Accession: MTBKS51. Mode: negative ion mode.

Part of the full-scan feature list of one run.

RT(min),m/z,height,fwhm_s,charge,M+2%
8.16,206.971,2.2e1,5,-,-
8.19,103.924,1.2e1,4,-,-
8.19,263.865,1.0e1,4,-,-
8.19,517.114,9.1e0,3,-,-
8.20,352.859,1.0e1,5,-,-
8.21,563.101,1.9e1,2,-,-
8.21,119.002,5.1e0,4,-,-
8.22,562.108,2.1e1,4,-,-
8.24,114.934,1.9e1,4,-,-
8.24,136.895,9.0e0,7,-,-
8.24,207.838,6.1e0,7,-,-
8.24,170.834,4.1e0,5,-,-
8.24,100.932,2.6e1,9,-,-
8.26,178.979,9.1e0,4,-,-
8.28,146.938,2.8e1,7,-,-
8.28,562.102,2.8e1,6,-,-
8.28,141.869,5.1e0,6,-,-
8.29,115.921,4.2e1,18,-,-
8.29,160.862,4.1e0,4,-,-
8.31,145.930,1.6e1,8,-,-
8.31,721.376,1.0e1,3,-,-
8.32,125.876,2.1e1,13,-,-
8.32,135.899,1.0e1,4,-,-
8.32,122.896,6.1e0,11,-,-
8.33,172.873,8.1e0,3,-,-
8.33,151.875,5.1e0,3,-,-
8.34,263.864,9.1e0,5,-,-
8.34,123.907,7.1e0,5,-,-
8.34,128.934,5.3e0,4,-,-
8.35,105.934,4.1e0,4,-,-
8.35,146.936,2.1e1,5,-,-
8.35,144.919,1.2e1,9,-,-
8.35,143.991,4.1e0,5,-,-
8.36,206.973,2.3e1,3,-,-
8.37,134.896,1.5e1,6,-,-
8.38,215.864,7.1e0,4,-,-
8.40,114.942,1.1e1,4,-,-
8.40,162.834,6.1e0,3,-,-
8.41,190.927,1.2e1,5,-,-
8.41,272.792,6.1e0,3,-,-
8.42,155.866,6.7e0,4,-,-
8.44,117.930,2.2e1,12,-,-
8.45,173.871,1.8e1,8,-,-
8.46,144.923,1.2e1,11,-,-
8.46,127.870,9.1e0,4,-,-
8.47,114.937,1.1e1,4,-,-
8.48,170.838,3.0e0,3,-,-
8.49,145.929,1.6e1,6,-,-
8.49,689.340,1.0e1,3,-,-
8.50,118.933,1.4e1,3,-,-
8.50,118.995,6.1e0,3,-,-
8.52,103.923,1.6e1,12,-,-
8.52,405.277,7.1e0,4,-,-
8.52,172.860,8.6e0,5,-,-
8.52,318.987,4.1e0,6,-,-
8.53,206.977,1.6e1,6,-,-
8.53,125.931,8.6e0,5,-,-
8.54,157.859,5.1e0,6,-,-
8.56,117.933,2.2e1,3,-,-
8.57,172.864,1.0e1,4,-,-
8.57,147.891,6.1e0,3,-,-
8.58,175.877,6.1e0,4,-,-
8.59,102.951,3.2e1,13,-,-
8.60,137.009,2.8e1,6,-,-
8.60,100.936,2.5e1,2,-,-
8.61,145.934,1.5e1,6,-,-
8.61,113.926,6.1e0,3,-,-
8.62,173.871,1.5e1,5,-,-
8.62,123.902,6.1e0,7,-,-
8.63,650.134,6.1e0,3,-,-
8.64,112.988,7.9e0,4,-,-
8.65,118.993,5.1e0,3,-,-
8.66,162.987,1.5e1,8,-,-
8.66,178.976,1.4e1,6,-,-
8.66,144.925,1.3e1,5,-,-
8.66,168.838,4.1e0,3,-,-
8.67,102.948,3.5e1,5,-,-
8.67,125.875,2.7e1,9,-,-
8.67,162.833,7.6e0,5,-,-
8.68,157.877,8.1e0,4,-,-
8.69,137.011,3.7e1,26,-,-
8.69,134.889,1.4e1,4,-,-
8.69,134.986,1.3e1,11,-,-
8.69,118.991,7.0e0,5,-,-
8.70,206.975,1.6e1,7,-,-
8.72,225.901,8.1e0,4,-,-
8.73,145.929,2.1e1,5,-,-
8.73,125.926,1.7e1,4,-,-
8.74,123.902,7.1e0,3,-,-
8.74,117.929,3.2e1,5,-,-
8.74,144.923,1.8e1,5,-,-
8.74,134.897,1.4e1,4,-,-
8.75,101.937,1.1e1,3,-,-
8.75,190.929,1.0e1,2,-,-
8.75,118.908,4.7e0,4,-,-
8.76,104.933,4.5e0,4,-,-
8.77,118.936,1.0e1,4,-,-
8.77,159.885,6.1e0,4,-,-
8.79,127.872,1.5e1,7,-,-
8.79,134.900,1.4e1,4,-,-
